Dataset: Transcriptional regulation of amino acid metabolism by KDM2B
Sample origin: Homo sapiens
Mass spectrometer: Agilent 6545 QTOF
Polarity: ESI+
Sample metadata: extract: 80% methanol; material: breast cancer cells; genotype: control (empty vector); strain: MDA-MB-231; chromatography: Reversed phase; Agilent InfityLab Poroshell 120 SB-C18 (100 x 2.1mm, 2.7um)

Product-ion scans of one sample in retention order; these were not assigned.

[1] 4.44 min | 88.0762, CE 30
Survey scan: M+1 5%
{56.0506, 9} / {69.0706, 11} / {70.0662, 256} /
{72.9987, 18} / {88.0762, 1000}

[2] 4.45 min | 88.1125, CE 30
{56.0507, 31} / {70.0661, 1000} / {72.0451, 31} /
{72.9986, 84}

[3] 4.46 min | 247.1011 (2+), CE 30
{76.0398, 334} / {84.0454, 739} / {112.1128, 622} /
{130.0508, 360} / {158.1172, 1000} / {162.0217, 219} /
{169.5794, 298} / {179.0494, 240} / {192.5823, 759} /
{215.5845, 410}

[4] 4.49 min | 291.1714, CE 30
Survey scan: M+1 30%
{129.0717, 57} / {157.0663, 67} / {173.0788, 62} /
{186.0926, 269} / {210.0922, 157} / {227.1083, 140} /
{228.1046, 1000} / {229.1081, 62} / {245.1199, 118} /
{246.1130, 812}

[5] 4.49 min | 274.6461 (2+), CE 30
{56.0502, 449} / {74.0606, 335} / {86.0970, 364} /
{104.0533, 735} / {187.0908, 543} / {209.1172, 321} /
{217.1363, 189} / {304.1621, 1000} / {417.2467, 615} /
{427.2274, 230}

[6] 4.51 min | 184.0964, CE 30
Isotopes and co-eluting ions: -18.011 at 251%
{57.0709, 31} / {85.0652, 36} / {86.0969, 78} /
{95.0493, 104} / {105.0337, 30} / {113.0601, 79} /
{124.0757, 467} / {142.0868, 236} / {166.0869, 144} /
{184.0958, 1000}

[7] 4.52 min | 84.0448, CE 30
{55.0551, 15} / {56.0502, 190} / {71.9524, 7} /
{84.0453, 1000}

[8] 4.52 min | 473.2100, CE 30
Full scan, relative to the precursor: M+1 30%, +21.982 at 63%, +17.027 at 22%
{168.0467, 88} / {186.0924, 120} / {202.1080, 59} /
{209.0971, 157} / {210.0928, 1000} / {211.0964, 72} /
{228.1047, 311} / {254.0983, 79} / {272.1100, 72} /
{308.1454, 67}

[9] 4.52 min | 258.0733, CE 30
{72.9083, 262} / {127.0499, 236} / {128.0033, 305} /
{142.0917, 445} / {146.0120, 456} / {164.0234, 407} /
{199.1141, 306} / {200.0608, 545} / {218.0710, 1000} /
{228.0559, 326}

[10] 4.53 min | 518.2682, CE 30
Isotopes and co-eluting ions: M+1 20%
{202.1078, 65} / {209.0975, 147} / {210.0927, 1000} /
{211.0958, 46} / {228.1047, 316} / {246.1134, 85} /
{356.1684, 58} / {437.1887, 143} / {454.2037, 50} /
{455.1983, 199}

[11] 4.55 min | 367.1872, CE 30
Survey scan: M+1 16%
{70.0662, 205} / {192.1018, 225} / {213.1262, 334} /
{227.1115, 128} / {228.1049, 260} / {245.1199, 164} /
{246.1160, 1000} / {274.1087, 447} / {292.1201, 234} /
{340.8182, 263}

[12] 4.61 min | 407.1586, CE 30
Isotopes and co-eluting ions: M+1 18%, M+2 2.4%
{156.0664, 956} / {157.0701, 40} / {184.0600, 1000} /
{185.0634, 55} / {259.0760, 98} / {287.0719, 136} /
{344.0946, 58}

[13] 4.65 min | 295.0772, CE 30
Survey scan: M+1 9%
{203.0483, 290} / {204.0569, 128} / {208.8822, 72} /
{231.0807, 1000} / {236.8783, 69} / {254.8917, 57} /
{265.8673, 124} / {267.0471, 80} / {267.8810, 94} /
{295.0786, 454}

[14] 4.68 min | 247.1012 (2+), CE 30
{76.0400, 237} / {84.0453, 553} / {112.1129, 645} /
{130.0507, 275} / {158.1170, 1000} / {162.0216, 266} /
{169.5800, 283} / {179.0490, 355} / {192.5824, 638} /
{215.5845, 479}

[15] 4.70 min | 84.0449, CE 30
{55.0551, 21} / {56.0502, 185} / {71.9524, 9} /
{84.0453, 1000}

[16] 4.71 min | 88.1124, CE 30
{56.0506, 37} / {70.0661, 1000} / {72.0451, 32} /
{72.9987, 86}

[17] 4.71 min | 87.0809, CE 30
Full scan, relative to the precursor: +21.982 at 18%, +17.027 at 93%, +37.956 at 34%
{56.0506, 51} / {58.0659, 31} / {68.0503, 32} /
{69.0707, 359} / {70.0662, 1000} / {72.9987, 133} /
{87.0812, 98}

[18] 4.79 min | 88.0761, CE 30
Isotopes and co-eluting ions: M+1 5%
{56.0502, 10} / {69.0707, 12} / {70.0662, 258} /
{72.9988, 21} / {88.0762, 1000}

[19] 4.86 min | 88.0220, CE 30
{56.0502, 38} / {69.0706, 60} / {70.0661, 1000} /
{72.9988, 66}

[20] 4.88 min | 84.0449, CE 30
{55.0551, 15} / {56.0506, 183} / {71.9524, 7} /
{84.0453, 1000}

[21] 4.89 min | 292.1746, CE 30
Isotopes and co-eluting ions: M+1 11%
{64.2907, 326} / {70.3166, 1000} / {109.2398, 346} /
{128.3446, 321} / {149.0231, 748} / {256.3803, 379}

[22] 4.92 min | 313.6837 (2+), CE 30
{70.0661, 759} / {74.0607, 1000} / {84.0454, 260} /
{91.0551, 266} / {190.6251, 437} / {241.1468, 193} /
{254.1600, 165} / {263.1616, 413} / {525.3124, 582} /
{526.3169, 202}

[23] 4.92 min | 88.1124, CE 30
{56.0506, 34} / {70.0661, 1000} / {72.9987, 87}

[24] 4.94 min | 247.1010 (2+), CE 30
{56.0506, 117} / {72.0811, 116} / {76.0222, 330} /
{102.0561, 127} / {112.1128, 416} / {130.0494, 122} /
{158.1168, 1000} / {162.0215, 309} / {179.0490, 422} /
{233.0593, 145}

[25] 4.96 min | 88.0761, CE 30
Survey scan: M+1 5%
{56.0502, 10} / {69.0707, 15} / {70.0661, 257} /
{72.9987, 19} / {88.0762, 1000}

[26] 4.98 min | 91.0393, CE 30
{59.0308, 87} / {65.0394, 38} / {70.0662, 76} /
{72.0817, 1000} / {73.0851, 56}

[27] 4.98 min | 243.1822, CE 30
{62.0609, 217} / {81.0706, 98} / {84.0812, 36} /
{95.0862, 42} / {102.0922, 1000} / {103.0956, 58} /
{109.1013, 36} / {123.1179, 346} / {232.1743, 40} /
{243.1859, 237}

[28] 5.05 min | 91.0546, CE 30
{59.0308, 62} / {65.0394, 65} / {69.8929, 166} /
{70.0656, 73} / {72.0817, 1000} / {72.9378, 34} /
{73.0845, 75} / {91.0549, 424}

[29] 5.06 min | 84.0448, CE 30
{55.0551, 16} / {56.0502, 188} / {71.9524, 6} /
{84.0453, 1000}

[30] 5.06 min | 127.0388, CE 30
{55.0187, 40} / {57.0345, 42} / {71.0498, 38} /
{81.0706, 77} / {82.0663, 83} / {83.0861, 85} /
{84.0812, 42} / {84.9604, 42} / {109.0289, 73} /
{127.0390, 1000}

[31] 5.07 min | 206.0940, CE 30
{132.0815, 30} / {144.0804, 60} / {146.0605, 435} /
{147.0635, 81} / {159.0926, 65} / {188.0703, 1000} /
{189.0749, 264}

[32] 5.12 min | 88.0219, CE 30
{56.0505, 37} / {69.0707, 36} / {70.0661, 1000} /
{72.9986, 74}

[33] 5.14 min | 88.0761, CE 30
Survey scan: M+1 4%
{56.0502, 10} / {69.0706, 10} / {70.0662, 270} /
{72.9987, 17} / {88.0762, 1000}

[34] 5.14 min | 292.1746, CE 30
{57.0708, 128} / {91.9399, 159} / {102.1187, 140} /
{148.0427, 1000} / {149.0231, 389} / {208.9166, 155} /
{247.1120, 190}

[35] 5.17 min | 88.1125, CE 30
{56.0506, 40} / {70.0661, 1000} / {72.0452, 30} /
{72.9986, 76}

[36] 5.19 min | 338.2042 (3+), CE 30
{86.0968, 489} / {112.0869, 271} / {175.1200, 792} /
{213.6490, 200} / {338.2073, 1000} / {387.1963, 388} /
{409.2706, 254} / {419.7468, 213} / {428.7556, 365} /
{474.2327, 292}

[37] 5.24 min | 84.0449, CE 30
{53.0031, 6} / {55.0551, 21} / {56.0502, 183} /
{71.9524, 8} / {84.0453, 1000}

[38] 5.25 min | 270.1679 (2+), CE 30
{70.0662, 1000} / {83.0861, 153} / {103.0390, 140} /
{127.0866, 678} / {155.0820, 142} / {241.6585, 406} /
{253.1676, 186} / {272.1735, 174} / {288.2023, 194} /
{385.2540, 741}

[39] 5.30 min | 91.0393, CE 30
{59.0308, 86} / {65.0394, 45} / {70.0656, 67} /
{72.0817, 1000} / {73.0851, 54} / {77.0409, 36}

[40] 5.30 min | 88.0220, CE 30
{56.0505, 41} / {69.0706, 35} / {70.0661, 1000} /
{72.9987, 70}

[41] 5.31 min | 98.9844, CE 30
{55.0551, 15} / {56.0502, 8} / {57.0345, 8} /
{58.0663, 8} / {70.0656, 16} / {71.0498, 27} /
{81.0706, 7} / {83.0136, 9} / {98.9844, 1000}

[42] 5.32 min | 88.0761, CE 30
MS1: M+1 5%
{56.0506, 9} / {69.0706, 10} / {70.0661, 242} /
{72.9987, 23} / {88.0762, 1000}

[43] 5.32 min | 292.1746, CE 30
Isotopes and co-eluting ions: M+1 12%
{55.8003, 431} / {71.3450, 754} / {71.8264, 397} /
{99.8664, 449} / {123.2099, 415} / {149.0231, 1000}

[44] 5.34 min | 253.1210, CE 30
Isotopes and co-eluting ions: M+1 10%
{56.0506, 48} / {89.0604, 30} / {98.0606, 75} /
{98.9843, 110} / {144.0654, 1000} / {166.0524, 143} /
{190.0528, 88} / {208.0629, 234}

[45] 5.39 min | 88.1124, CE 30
{56.0501, 33} / {70.0661, 1000} / {72.0451, 32} /
{72.9986, 73}

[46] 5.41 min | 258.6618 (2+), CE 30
{120.0811, 1000} / {166.0869, 137} / {235.6593, 251} /
{240.1695, 101} / {250.1498, 93} / {258.6620, 217} /
{306.2158, 156} / {334.2135, 118} / {351.2396, 226} /
{369.2522, 379}

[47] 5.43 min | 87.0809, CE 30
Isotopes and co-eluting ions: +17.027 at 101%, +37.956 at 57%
{56.0502, 36} / {69.0706, 304} / {70.0662, 1000} /
{72.9988, 131}

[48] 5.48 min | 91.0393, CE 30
{59.0308, 79} / {65.0394, 50} / {70.0662, 80} /
{72.0817, 1000} / {73.0460, 52} / {77.0409, 60} /
{91.0393, 320}

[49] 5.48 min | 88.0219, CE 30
{56.0506, 33} / {69.0706, 41} / {70.0661, 1000} /
{72.9987, 73}

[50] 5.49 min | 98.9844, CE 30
{55.0551, 10} / {56.0506, 9} / {70.0661, 19} /
{71.0498, 27} / {81.0706, 10} / {82.0296, 9} /
{83.0861, 11} / {98.9844, 1000}

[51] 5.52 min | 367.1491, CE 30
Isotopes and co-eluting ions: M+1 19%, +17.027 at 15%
{146.0971, 427} / {147.0990, 31} / {192.1015, 1000} /
{193.1058, 62} / {250.1086, 39} / {303.1336, 36} /
{321.1430, 511} / {340.8182, 63}

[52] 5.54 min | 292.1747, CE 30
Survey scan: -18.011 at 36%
{118.9153, 130} / {119.8580, 139} / {148.0426, 1000} /
{149.0231, 215} / {239.0929, 151} / {247.1084, 293} /
{273.8120, 145}

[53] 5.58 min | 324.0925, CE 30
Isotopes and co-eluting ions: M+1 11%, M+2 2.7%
{61.0117, 259} / {75.0271, 35} / {103.0214, 70} /
{136.0624, 68} / {161.0437, 33} / {188.0436, 139} /
{189.0379, 1000} / {190.0406, 32} / {238.0758, 35} /
{324.0950, 65}

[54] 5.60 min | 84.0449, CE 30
{55.0552, 17} / {56.0506, 195} / {71.9524, 6} /
{84.0453, 1000}

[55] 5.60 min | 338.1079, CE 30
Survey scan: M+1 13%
{61.0115, 423} / {75.0270, 60} / {103.0219, 82} /
{127.0565, 141} / {136.0621, 93} / {155.0510, 40} /
{175.0607, 80} / {202.0586, 126} / {203.0538, 1000} /
{338.1074, 43}

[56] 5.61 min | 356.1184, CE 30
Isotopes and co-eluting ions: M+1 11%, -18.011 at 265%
{61.0116, 127} / {136.0623, 1000} / {137.0658, 37} /
{155.0509, 50} / {188.0435, 52} / {189.0377, 307} /
{203.0536, 128} / {249.1845, 36} / {324.0943, 49}

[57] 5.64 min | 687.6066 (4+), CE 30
{702.1353, 337} / {776.3859, 346} / {779.3901, 408} /
{787.8997, 1000} / {788.4034, 771} / {789.4121, 364} /
{905.4502, 682} / {1119.5490, 420} / {1173.6237, 336} /
{2086.7739, 320}

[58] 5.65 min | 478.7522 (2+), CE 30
{72.0817, 1000} / {104.0532, 588} / {290.1735, 171} /
{304.1708, 183} / {339.7054, 366} / {470.2710, 264} /
{607.3358, 872} / {608.3332, 214} / {678.4018, 208} /
{706.3881, 196}

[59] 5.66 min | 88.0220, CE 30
{56.0502, 34} / {69.0706, 52} / {70.0661, 1000} /
{72.9987, 84}

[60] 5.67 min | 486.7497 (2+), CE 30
{71.4050, 371} / {72.0818, 1000} / {102.0551, 292} /
{173.0918, 400} / {267.1010, 294} / {339.7050, 638} /
{470.2715, 485} / {607.3337, 982} / {608.3419, 333} /
{706.4075, 369}
